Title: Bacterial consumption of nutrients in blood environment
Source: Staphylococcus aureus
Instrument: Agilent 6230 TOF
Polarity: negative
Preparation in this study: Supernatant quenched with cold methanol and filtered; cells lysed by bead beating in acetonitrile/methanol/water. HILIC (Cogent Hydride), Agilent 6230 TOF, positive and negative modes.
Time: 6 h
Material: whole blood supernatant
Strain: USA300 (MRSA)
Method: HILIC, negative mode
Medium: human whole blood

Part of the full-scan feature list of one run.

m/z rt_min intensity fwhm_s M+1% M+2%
178.815 1.11 1.2e5 12 - -
218.964 1.11 1.2e5 9 - -
214.025 1.11 1.1e5 10 - -
216.049 1.11 1.1e5 7 - -
178.048 1.11 7.3e4 10 - -
507.224 1.11 7.0e4 4 33 -
180.813 1.11 5.6e4 8 - -
184.941 1.11 5.5e4 5 - -
268.737 1.11 5.1e4 18 - -
185.000 1.11 4.2e4 8 - -
186.942 1.11 4.1e4 4 - -
236.094 1.11 3.7e4 8 - -
117.018 1.13 4.4e6 10 5 -
103.003 1.13 7.4e5 11 - -
73.029 1.13 2.3e5 10 - -
59.014 1.13 1.6e5 11 - -
99.008 1.13 5.5e4 10 - -
383.220 1.13 4.3e4 6 - -
161.044 1.15 4.4e5 10 8 16
238.084 1.15 8.4e4 10 - -
111.008 1.16 9.7e4 24 - -
115.000 1.16 6.8e4 21 - -
448.305 1.16 5.6e4 5 32 -
266.738 1.16 5.2e4 21 - -
147.030 1.18 9.8e5 10 7 -
133.012 1.18 4.4e5 11 5 -
241.010 1.18 2.0e5 10 - -
347.145 1.18 1.1e5 9 - -
185.041 1.18 9.2e4 10 - -
205.033 1.20 7.0e4 11 - -
180.991 1.20 4.9e4 8 - -
175.024 1.21 1.2e6 15 8 -
211.000 1.21 4.4e5 5 - -
140.995 1.21 3.2e5 12 - -
152.994 1.21 2.6e5 10 - -
87.008 1.21 2.1e5 12 - -
133.045 1.21 2.0e5 11 6 -
213.000 1.21 1.7e5 14 - -
331.040 1.21 1.2e5 4 - -
142.991 1.21 1.2e5 12 - -
201.800 1.21 9.1e4 5 - -
309.049 1.21 7.2e4 8 - -
256.949 1.21 6.6e4 7 - -
162.837 1.21 5.6e4 5 - -
180.017 1.21 4.9e4 9 - -
279.857 1.21 3.6e4 4 - -
105.018 1.23 2.8e5 15 4 -
401.072 1.23 1.3e5 6 20 -
323.064 1.23 7.3e4 7 - -
229.085 1.23 6.3e4 4 - -
191.018 1.26 9.4e6 13 7 2
289.035 1.26 1.5e5 5 - -
405.028 1.26 1.4e5 5 - -
144.922 1.26 1.3e5 5 12 -
187.040 1.28 6.0e6 5 8 -
89.023 1.28 2.9e6 10 3 -
124.999 1.28 2.7e6 12 4 33
186.044 1.28 1.5e6 5 - -
149.009 1.28 4.3e5 11 6 -
207.046 1.28 2.3e5 6 - -
416.131 1.28 1.6e5 11 - -
206.051 1.28 5.3e4 5 - -
137.022 1.28 4.4e4 8 - -
1108.043 1.28 3.8e4 5 31 -
119.033 1.31 3.3e5 16 6 -
233.034 1.31 2.0e5 5 - -
155.009 1.31 1.8e5 17 7 27
353.073 1.31 6.4e4 6 - -
299.081 1.31 4.3e4 12 - -
350.081 1.31 4.0e4 8 - -
177.037 1.33 2.0e5 17 9 -
351.065 1.33 5.3e4 6 - -
232.052 1.33 4.7e4 6 - -
223.045 1.33 4.2e4 20 - -
390.176 1.33 4.2e4 10 - -
313.076 1.33 4.2e4 9 - -
443.177 1.33 4.1e4 9 33 -
367.058 1.33 3.6e4 10 - -
135.028 1.35 7.4e5 10 6 -
160.060 1.35 1.9e5 9 - -
174.038 1.35 1.5e5 8 - -
311.067 1.35 1.4e5 5 - -
196.037 1.35 9.3e4 10 - -
366.053 1.35 5.9e4 4 - -
499.204 1.35 4.4e4 7 29 67
246.060 1.35 4.2e4 5 - -
198.032 1.35 4.0e4 5 - -
232.050 1.35 3.7e4 9 - -
327.068 1.35 3.6e4 7 - -
128.034 1.36 2.6e6 6 7 -
164.010 1.36 2.2e6 6 - -
257.076 1.36 1.0e6 5 14 6
166.008 1.36 7.6e5 6 - -
277.094 1.36 4.2e5 6 21 40
370.160 1.36 2.6e5 4 19 -
376.162 1.36 2.1e5 5 - -
469.229 1.36 1.4e5 4 28 -
241.117 1.36 1.3e5 6 - -
377.159 1.36 9.6e4 6 - -
378.159 1.36 9.4e4 4 - -
242.027 1.36 8.4e4 7 - -
275.088 1.36 8.3e4 4 - -
320.062 1.36 7.6e4 6 - -
173.988 1.36 7.6e4 5 - -
222.789 1.36 7.2e4 7 - -
248.074 1.36 5.7e4 7 - -
483.244 1.36 5.5e4 6 - -
319.062 1.36 5.5e4 6 - -
185.993 1.36 5.0e4 6 - -
224.788 1.36 4.8e4 7 - -
234.056 1.36 4.5e4 6 - -
197.806 1.38 9.6e5 10 - -
195.809 1.38 7.7e5 9 - -
132.867 1.38 5.4e5 18 - -
199.803 1.38 5.3e5 9 3 23
356.145 1.38 2.3e5 5 - -
146.044 1.38 2.2e5 6 - -
178.839 1.38 2.0e5 5 - -
176.838 1.38 1.7e5 6 - -
182.022 1.38 1.2e5 8 - -
455.212 1.38 1.2e5 4 - -
295.052 1.38 1.0e5 5 - -
363.141 1.38 9.3e4 5 - -
180.837 1.38 9.2e4 5 - -
185.029 1.38 6.2e4 5 - -
403.137 1.38 5.6e4 5 - -
184.021 1.38 4.2e4 7 - -
130.047 1.38 4.0e4 13 - -
290.095 1.38 3.8e4 5 - -
228.104 1.38 3.8e4 4 - -
80.974 1.40 9.4e6 53 1 37
955.972 1.40 1.2e6 52 22 37
263.079 1.40 7.7e5 5 15 38
200.096 1.40 2.0e5 10 11 69
174.837 1.40 1.7e5 5 - -
362.146 1.40 1.3e5 5 - -
153.867 1.40 1.3e5 13 13 73
92.927 1.40 7.0e4 12 - -
162.837 1.40 6.2e4 10 - -
160.840 1.40 6.0e4 8 - -
254.077 1.40 5.9e4 10 - -
94.924 1.40 5.2e4 12 - -
193.814 1.40 4.9e4 10 - -
70.945 1.40 4.2e4 10 - -
209.807 1.40 3.8e4 12 - -
348.132 1.41 1.4e5 5 - -
175.980 1.41 7.4e4 14 - -
169.832 1.41 6.3e4 14 - -
350.127 1.41 5.8e4 4 - -
495.302 1.41 5.6e4 10 36 39
303.057 1.41 4.5e4 7 - -
167.835 1.41 4.3e4 15 - -
243.060 1.43 1.4e5 7 - -
215.034 1.43 6.5e4 6 - -
193.028 1.43 6.1e4 9 - -
170.831 1.46 2.6e6 4 - -
172.830 1.46 2.2e6 4 - -
168.834 1.46 1.7e6 4 - -
174.828 1.46 1.0e6 3 5 -
171.831 1.46 1.6e5 5 - -
173.830 1.46 1.5e5 3 - -
233.028 1.46 1.5e5 5 - -
232.831 1.46 4.1e4 11 - -
359.049 1.48 1.5e5 7 18 -
347.083 1.48 7.5e4 5 - -
425.108 1.48 3.6e4 4 - -
335.048 1.50 5.3e5 7 16 -
167.019 1.50 3.5e5 10 - -
179.054 1.50 3.2e5 9 - -
202.996 1.50 1.6e5 9 8 37
209.029 1.50 1.4e5 8 - -
296.063 1.50 7.4e4 10 - -
377.058 1.50 6.6e4 6 - -
195.048 1.50 5.4e4 4 - -
235.045 1.50 4.3e4 10 - -
199.968 1.50 4.0e4 16 - -
323.076 1.51 1.5e5 4 - -
277.089 1.51 1.1e5 4 - -
367.103 1.51 1.0e5 5 - -
258.072 1.51 5.0e4 4 - -
384.945 1.51 4.5e4 6 - -
383.093 1.51 4.1e4 5 - -
322.080 1.51 3.8e4 4 - -
226.011 1.53 1.8e6 5 - -
287.994 1.53 1.5e5 6 - -
207.013 1.53 1.3e5 8 - -
138.972 1.53 1.1e5 7 - -
379.070 1.53 1.0e5 6 - -
252.986 1.53 9.8e4 5 - -
289.000 1.53 9.1e4 7 - -
275.019 1.53 7.6e4 4 - -
244.022 1.53 7.4e4 5 - -
133.990 1.53 6.7e4 23 - -
187.005 1.53 6.6e4 10 - -
254.980 1.53 5.9e4 9 - -
553.292 1.53 5.8e4 6 32 -
567.305 1.53 3.6e4 6 - -
96.969 1.55 9.9e5 11 - -
168.980 1.55 4.1e5 9 5 6
297.047 1.55 9.0e4 8 - -
304.990 1.55 6.6e4 43 - -
539.276 1.55 4.4e4 7 34 -
454.124 1.55 4.4e4 10 - -
482.933 1.55 3.6e4 17 - -
210.962 1.56 2.0e5 10 - -
325.078 1.56 1.2e5 6 17 -
112.936 1.56 7.4e4 25 - -
423.058 1.56 5.4e4 6 - -
678.886 1.56 5.1e4 14 - -
263.075 1.56 5.0e4 7 - -
132.946 1.58 1.1e6 12 - -
134.941 1.58 4.8e5 13 - -
425.156 1.58 6.1e4 4 - -
159.965 1.60 2.5e5 9 - -
412.881 1.60 1.3e5 8 - -
411.142 1.60 7.8e4 4 - -
231.966 1.60 6.4e4 5 - -
510.857 1.60 6.2e4 7 - -
630.816 1.60 4.8e4 7 - -
225.004 1.61 8.0e4 10 - -
136.889 1.63 2.2e5 16 - -
305.046 1.63 4.7e4 10 - -
222.967 1.65 3.5e5 9 - -
124.990 1.65 2.6e5 12 - -
355.053 1.65 1.5e5 9 15 -
580.909 1.65 1.5e5 17 9 -
263.994 1.65 1.4e5 10 - -
192.956 1.65 8.7e4 10 - -
166.015 1.65 8.4e4 5 - -
1055.893 1.65 7.9e4 33 - -
254.068 1.65 7.1e4 10 - -
352.047 1.65 6.7e4 7 - -
453.032 1.65 5.6e4 8 15 -
257.074 1.65 5.4e4 8 - -
94.980 1.65 4.6e4 11 - -
514.282 1.65 4.4e4 6 - -
341.038 1.66 1.4e5 10 14 -
243.058 1.66 9.1e4 11 - -
439.015 1.66 5.5e4 9 16 -
402.996 1.66 5.0e4 6 - -
569.254 1.66 4.4e4 10 33 -
265.999 1.66 3.8e4 19 - -
460.950 1.68 2.2e5 17 8 5
144.922 1.70 4.7e5 7 - -
621.226 1.70 6.5e4 7 36 -
145.922 1.70 6.1e4 7 - -
1065.925 1.70 5.3e4 6 30 -
115.919 1.70 4.7e4 7 - -
362.973 1.71 6.5e5 17 8 -
335.048 1.71 5.8e5 7 16 -
264.996 1.71 4.0e5 18 - -
433.025 1.71 2.9e5 7 15 -
383.095 1.73 5.3e4 8 25 -
277.032 1.75 3.4e5 8 - -
491.230 1.75 2.9e5 9 27 -
505.245 1.75 2.2e5 9 29 -
179.054 1.75 1.9e5 7 - -
511.246 1.75 1.4e5 7 32 25
477.216 1.75 1.3e5 9 27 -
313.043 1.75 1.2e5 8 - -
519.256 1.75 8.4e4 9 29 -
263.016 1.75 7.7e4 18 - -
527.243 1.75 5.9e4 7 33 16
333.058 1.75 5.8e4 7 - -
541.255 1.75 5.5e4 10 34 -
640.324 1.75 4.5e4 8 41 -
375.015 1.75 3.7e4 10 - -
364.056 1.76 5.4e5 6 16 -
199.038 1.76 5.2e5 5 8 36
297.047 1.76 2.1e5 6 13 -
493.213 1.76 1.5e5 10 29 -
479.196 1.76 1.5e5 11 30 -
395.029 1.76 1.2e5 4 - -
396.129 1.76 1.2e5 33 - -
525.260 1.76 1.1e5 7 32 -
507.227 1.76 1.0e5 9 - -
235.046 1.76 9.6e4 6 - -
262.066 1.76 7.8e4 5 - -
465.180 1.76 7.2e4 10 - -
521.230 1.76 6.6e4 6 46 -
497.231 1.76 6.1e4 5 - -
149.008 1.76 5.2e4 10 - -
397.125 1.76 5.1e4 25 - -
165.037 1.76 4.9e4 6 - -
321.023 1.76 4.8e4 8 - -
475.231 1.76 4.4e4 6 - -
654.339 1.76 4.0e4 8 - -
535.230 1.76 3.8e4 8 47 30
353.077 1.76 3.7e4 5 - -
311.167 1.78 6.5e5 8 20 7
325.182 1.78 5.2e5 8 20 8
297.151 1.78 2.6e5 8 18 7
250.971 1.78 2.2e5 10 - -
339.198 1.78 1.7e5 8 24 8
195.046 1.78 1.7e5 5 - -
226.054 1.78 1.6e5 5 - -
152.994 1.78 1.1e5 8 - -
426.128 1.78 1.0e5 9 20 -
207.012 1.78 7.6e4 10 13 -
242.049 1.78 6.6e4 5 - -
208.959 1.78 5.8e4 11 - -
487.128 1.78 4.4e4 10 31 -
238.918 1.78 4.0e4 7 - -
217.028 1.78 4.0e4 7 - -
412.113 1.78 3.8e4 9 - -
196.027 1.80 8.6e5 8 8 6
307.005 1.80 1.4e5 12 - -
306.937 1.80 7.7e4 10 - -
256.911 1.80 4.9e4 7 - -
272.923 1.80 4.7e4 8 - -
664.258 1.80 3.8e4 8 41 -
294.004 1.81 1.2e6 9 - -
393.065 1.81 1.4e5 7 15 -
254.912 1.81 1.1e5 8 - -
327.058 1.81 9.8e4 8 - -
352.889 1.81 8.5e4 9 - -
296.003 1.81 8.4e4 9 - -
425.036 1.81 6.7e4 8 - -
491.040 1.81 6.1e4 8 17 -
391.981 1.83 6.7e4 28 - -
650.231 1.83 6.7e4 15 33 15
753.233 1.83 6.2e4 26 34 -
452.106 1.83 5.5e4 20 - -
649.151 1.91 6.6e4 13 - -
1065.925 1.91 3.8e4 7 32 -
390.899 1.93 6.1e5 13 1 4
551.174 1.93 3.2e5 21 24 -
610.798 1.93 2.7e5 12 8 8
510.857 1.93 1.0e5 25 - -
488.876 1.93 7.1e4 11 - -
512.822 1.95 3.4e5 13 7 15
411.020 1.95 1.3e5 11 10 -
292.922 1.96 6.5e6 15 1 3
412.880 1.96 1.5e5 27 - -
264.955 1.96 4.3e4 9 - -
194.944 1.98 3.6e6 16 0 2
196.893 1.98 1.9e5 12 - -
78.958 1.98 1.8e5 29 - -
334.880 1.98 1.3e5 7 - -
352.889 1.98 1.2e5 7 7 36
176.935 1.98 1.1e5 18 - -
318.884 1.98 7.7e4 18 - -
432.855 1.98 6.3e4 8 - -
592.235 1.98 6.2e4 7 28 -
336.883 1.98 6.2e4 7 - -
364.944 1.98 5.0e4 26 - -
414.849 1.98 4.7e4 7 - -
409.144 2.00 1.5e6 36 21 8
423.160 2.00 1.2e6 36 23 9
395.128 2.00 5.8e5 36 - -
311.167 2.00 5.3e5 8 20 7
437.175 2.00 4.5e5 35 23 9
297.151 2.00 2.1e5 8 19 7
199.036 2.00 2.1e5 6 9 37
339.198 2.00 1.4e5 8 - -
254.912 2.00 1.2e5 8 - -
493.170 2.00 1.1e5 7 26 -
226.054 2.00 9.2e4 5 - -
272.923 2.00 6.5e4 8 - -
256.910 2.00 5.5e4 7 - -
209.030 2.00 5.5e4 11 - -
591.145 2.00 5.3e4 8 - -
438.031 2.00 4.4e4 8 - -
261.036 2.00 4.2e4 8 - -
295.005 2.03 1.1e5 27 - -
489.958 2.03 7.9e4 27 - -
198.024 2.05 4.6e4 13 - -
231.942 2.05 4.5e4 6 - -
609.916 2.05 4.2e4 27 - -
511.939 2.11 6.4e4 28 - -
354.070 2.11 6.2e4 11 17 -
735.335 2.18 4.0e4 8 40 21
721.320 2.18 3.6e4 7 42 24
515.913 2.26 4.6e4 13 - -
417.936 2.28 1.9e5 13 5 8
319.960 2.28 5.6e4 12 - -
444.974 2.31 1.3e5 9 9 12
249.013 2.31 1.1e5 7 - -
667.965 2.31 4.2e4 7 16 20
124.006 2.33 3.6e5 10 - -
221.983 2.33 3.3e5 10 6 7
231.936 2.33 5.1e4 4 - -
662.910 2.33 4.6e4 11 - -
472.012 2.33 4.5e4 6 13 18
346.998 2.33 4.5e4 8 - -
145.922 2.40 7.2e4 102 - -
537.895 2.40 4.3e4 25 - -
452.047 2.41 6.9e4 10 15 -
354.069 2.43 7.8e4 11 13 -
1065.924 2.46 9.1e4 119 34 -
412.881 2.48 1.2e5 11 - -
510.857 2.48 4.8e4 10 - -
630.816 2.48 4.3e4 8 - -
144.922 2.50 5.6e5 104 - -
135.969 2.50 1.7e5 150 - -
115.919 2.50 5.8e4 91 - -
314.904 2.50 3.8e4 13 - -
124.984 2.55 1.3e5 62 - -
444.974 2.61 9.8e4 11 7 12
346.998 2.63 4.8e4 9 11 -
